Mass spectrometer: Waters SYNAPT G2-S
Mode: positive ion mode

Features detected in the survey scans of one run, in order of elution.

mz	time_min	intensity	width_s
205.666	0.06	4.1e2	1
345.285	0.07	2.6e2	1
175.626	0.08	2.8e2	3
170.129	0.10	3.1e2	4
274.177	0.10	2.2e2	3
331.216	0.10	3.2e2	3
345.281	0.11	4.0e2	3
171.149	0.11	3.0e2	2
274.182	0.11	2.6e2	2
205.164	0.11	2.8e2	2
111.091	0.12	2.6e2	1
175.627	0.13	4.3e2	2
230.050	0.13	2.0e2	1
421.232	0.14	2.8e2	1
171.116	0.14	2.1e2	1
448.258	0.15	2.1e2	2
447.268	0.15	2.6e2	2
140.002	0.16	3.6e2	1
205.162	0.16	4.3e2	1
388.178	0.16	1.9e2	1
447.248	0.17	3.6e2	1
171.112	0.17	2.0e2	1
171.148	0.18	3.8e2	2
170.128	0.18	2.2e2	2
421.237	0.20	2.6e2	2
331.212	0.20	3.6e2	2
158.996	0.20	3.3e2	1
171.112	0.20	3.0e2	2
331.713	0.20	2.6e2	1
388.175	0.20	1.9e2	3
333.148	0.22	2.2e2	1
477.263	0.26	2.7e2	3
513.305	0.26	2.6e2	3
492.277	0.26	2.2e2	6
492.284	0.27	2.2e2	1
194.118	0.28	2.2e2	3
463.247	0.28	3.2e2	1
325.158	0.28	2.2e2	2
279.093	0.28	2.1e2	5
170.130	0.29	4.2e2	2
111.092	0.29	3.6e2	4
158.012	0.29	3.1e2	1
129.103	0.29	2.5e2	1
477.262	0.30	3.2e2	1
421.234	0.30	2.0e2	3
514.291	0.32	2.3e2	4
195.111	0.33	2.1e2	1
634.314	0.33	1.9e2	7
205.162	0.34	4.3e2	2
448.253	0.35	3.6e2	4
158.997	0.36	3.4e2	2
331.212	0.37	3.0e2	2
171.150	0.37	3.2e2	3
91.055	0.37	2.3e2	1
463.246	0.38	3.3e2	2
274.178	0.38	3.0e2	3
244.643	0.38	3.4e2	1
140.002	0.38	3.4e2	4
189.057	0.39	2.8e2	1
345.283	0.39	3.1e2	1
331.214	0.39	2.4e2	1
279.093	0.39	2.1e2	3
199.181	0.39	2.5e2	3
150.112	0.40	2.8e2	1
104.071	0.40	2.7e2	3
176.126	0.40	2.1e2	2
189.059	0.40	2.7e2	2
171.114	0.41	4.3e2	1
125.107	0.41	2.1e2	2
447.269	0.42	2.8e2	2
292.138	0.42	2.3e2	1
149.023	0.42	1.9e2	1
176.127	0.43	3.6e2	1
170.128	0.43	2.5e2	4
308.707	0.43	2.3e2	4
345.282	0.44	4.3e2	2
492.287	0.44	2.4e2	6
492.280	0.44	3.3e2	5
205.665	0.44	2.2e2	5
291.140	0.45	3.6e2	3
463.246	0.45	1.9e2	5
447.244	0.48	3.5e2	3
359.161	0.48	1.9e2	3
331.215	0.48	3.6e2	2
421.235	0.48	2.8e2	2
634.319	0.48	2.3e2	4
448.247	0.48	2.0e2	4
532.299	0.50	2.3e2	1
175.629	0.50	2.2e2	2
194.116	0.51	2.1e2	2
158.013	0.53	2.0e2	1
244.642	0.53	2.9e2	1
111.093	0.54	3.9e2	1
558.320	0.54	2.1e2	2
205.160	0.55	3.2e2	3
361.177	0.55	2.0e2	2
365.212	0.55	1.9e2	1
492.280	0.55	3.0e2	1
136.063	0.55	2.2e2	2
170.129	0.56	2.6e2	2
